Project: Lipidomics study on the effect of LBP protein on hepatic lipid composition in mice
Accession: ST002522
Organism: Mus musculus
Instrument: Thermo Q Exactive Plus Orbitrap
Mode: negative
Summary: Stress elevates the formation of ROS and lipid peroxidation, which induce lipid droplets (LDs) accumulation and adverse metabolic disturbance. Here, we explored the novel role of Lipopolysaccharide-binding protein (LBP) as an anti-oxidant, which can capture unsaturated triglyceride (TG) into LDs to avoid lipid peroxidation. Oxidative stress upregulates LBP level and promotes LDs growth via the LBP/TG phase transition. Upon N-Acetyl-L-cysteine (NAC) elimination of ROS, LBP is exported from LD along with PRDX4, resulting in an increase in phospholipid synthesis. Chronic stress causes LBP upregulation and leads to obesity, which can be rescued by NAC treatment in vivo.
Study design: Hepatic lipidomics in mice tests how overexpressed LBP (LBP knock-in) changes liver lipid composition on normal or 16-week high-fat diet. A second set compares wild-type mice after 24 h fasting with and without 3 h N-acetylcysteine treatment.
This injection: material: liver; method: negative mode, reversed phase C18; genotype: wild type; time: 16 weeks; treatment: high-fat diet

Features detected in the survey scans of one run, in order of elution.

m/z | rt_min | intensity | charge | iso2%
1615.865 | 15.39 | 5.7e4 | 1 | -
298.853 | 15.39 | 5.7e4 | - | -
240.869 | 15.39 | 5.3e4 | - | -
344.711 | 15.39 | 4.8e4 | - | -
229.935 | 15.39 | 4.8e4 | - | -
1664.870 | 15.39 | 4.7e4 | - | -
270.799 | 15.39 | 4.7e4 | - | -
1595.882 | 15.39 | 4.6e4 | 1 | 98
207.101 | 15.39 | 4.3e4 | - | -
311.184 | 15.39 | 4.3e4 | - | -
1637.845 | 15.39 | 4.2e4 | - | -
253.106 | 15.39 | 4.2e4 | - | -
214.989 | 15.39 | 4.0e4 | - | -
379.080 | 15.39 | 3.9e4 | - | -
200.938 | 15.39 | 3.8e4 | - | -
215.030 | 15.39 | 3.8e4 | - | -
1673.898 | 15.42 | 8.1e4 | 1 | 40
1554.910 | 15.42 | 4.4e4 | 1 | -
1742.890 | 15.42 | 4.4e4 | - | -
206.941 | 15.42 | 4.2e4 | - | -
572.175 | 15.42 | 4.2e4 | - | -
253.179 | 15.42 | 3.9e4 | - | -
362.734 | 15.44 | 4.8e4 | - | -
203.091 | 15.44 | 4.5e4 | - | -
296.229 | 15.44 | 4.4e4 | - | -
807.620 | 15.44 | 4.0e4 | - | -
301.543 | 15.46 | 1.7e5 | - | -
225.148 | 15.46 | 4.1e4 | - | -
1495.953 | 15.49 | 2.1e5 | 1 | 82
1563.941 | 15.49 | 7.0e4 | 1 | -
249.148 | 15.49 | 4.1e4 | - | -
266.019 | 15.51 | 4.3e4 | - | -
372.900 | 15.51 | 4.2e4 | - | -
636.824 | 15.51 | 3.9e4 | - | -
530.862 | 15.53 | 1.7e5 | - | -
804.569 | 15.53 | 1.2e5 | 1 | -
660.820 | 15.53 | 4.7e4 | - | -
324.252 | 15.53 | 4.0e4 | - | -
327.252 | 15.53 | 3.8e4 | - | -
582.877 | 15.56 | 1.3e5 | - | -
866.604 | 15.56 | 8.0e4 | - | -
404.926 | 15.56 | 4.1e4 | - | -
594.839 | 15.56 | 4.0e4 | - | -
316.872 | 15.58 | 9.1e4 | - | -
640.837 | 15.58 | 6.5e4 | - | -
537.897 | 15.58 | 4.6e4 | - | -
288.935 | 15.58 | 4.3e4 | - | -
508.873 | 15.58 | 4.0e4 | - | -
588.895 | 15.60 | 2.7e5 | - | -
656.882 | 15.60 | 1.3e5 | - | -
580.863 | 15.60 | 6.3e4 | - | -
214.952 | 15.60 | 5.9e4 | - | -
692.851 | 15.60 | 5.1e4 | - | -
718.852 | 15.60 | 5.1e4 | - | -
704.811 | 15.60 | 4.1e4 | - | -
1500.984 | 15.60 | 4.0e4 | - | -
648.850 | 15.60 | 4.0e4 | - | -
666.837 | 15.63 | 7.9e4 | - | -
570.834 | 15.63 | 3.9e4 | - | -
888.528 | 15.65 | 6.9e4 | - | -
521.910 | 15.65 | 4.9e4 | - | -
458.864 | 15.65 | 4.1e4 | - | -
410.862 | 15.65 | 3.9e4 | - | -
453.923 | 15.67 | 5.4e4 | - | -
624.865 | 15.67 | 4.8e4 | - | -
1397.939 | 15.67 | 4.7e4 | - | -
1423.957 | 15.69 | 2.6e5 | 1 | 45
1445.937 | 15.69 | 8.4e4 | 1 | -
325.860 | 15.69 | 6.2e4 | - | -
566.833 | 15.69 | 5.6e4 | - | -
845.479 | 15.71 | 8.1e4 | 1 | -
213.148 | 15.71 | 5.7e4 | - | -
1599.889 | 15.71 | 4.6e4 | - | -
1539.941 | 15.74 | 3.1e5 | 1 | 39
356.700 | 15.74 | 2.1e5 | - | -
264.765 | 15.74 | 2.0e5 | - | -
1607.930 | 15.74 | 1.2e5 | 1 | 54
1529.910 | 15.74 | 9.6e4 | 1 | -
1675.915 | 15.74 | 6.2e4 | 1 | -
275.148 | 15.74 | 4.1e4 | - | -
1556.924 | 15.74 | 4.0e4 | - | -
272.796 | 15.74 | 4.0e4 | - | -
496.751 | 15.74 | 3.9e4 | - | -
262.767 | 15.76 | 3.2e5 | - | -
260.770 | 15.76 | 2.4e5 | - | -
446.637 | 15.76 | 2.3e5 | 1 | 67
763.572 | 15.76 | 1.1e5 | 1 | -
266.762 | 15.76 | 7.3e4 | - | -
255.820 | 15.76 | 6.1e4 | - | -
513.376 | 15.76 | 4.0e4 | - | -
379.080 | 15.76 | 3.9e4 | - | -
1497.967 | 15.78 | 1.6e5 | 1 | 47
850.611 | 15.78 | 1.2e5 | - | -
215.024 | 15.78 | 5.8e4 | - | -
1565.953 | 15.78 | 5.2e4 | - | -
375.711 | 15.78 | 4.0e4 | - | -
231.122 | 15.78 | 3.8e4 | - | -
301.546 | 15.81 | 1.1e5 | - | -
215.067 | 15.81 | 5.3e4 | - | -
656.809 | 15.85 | 4.4e4 | - | -
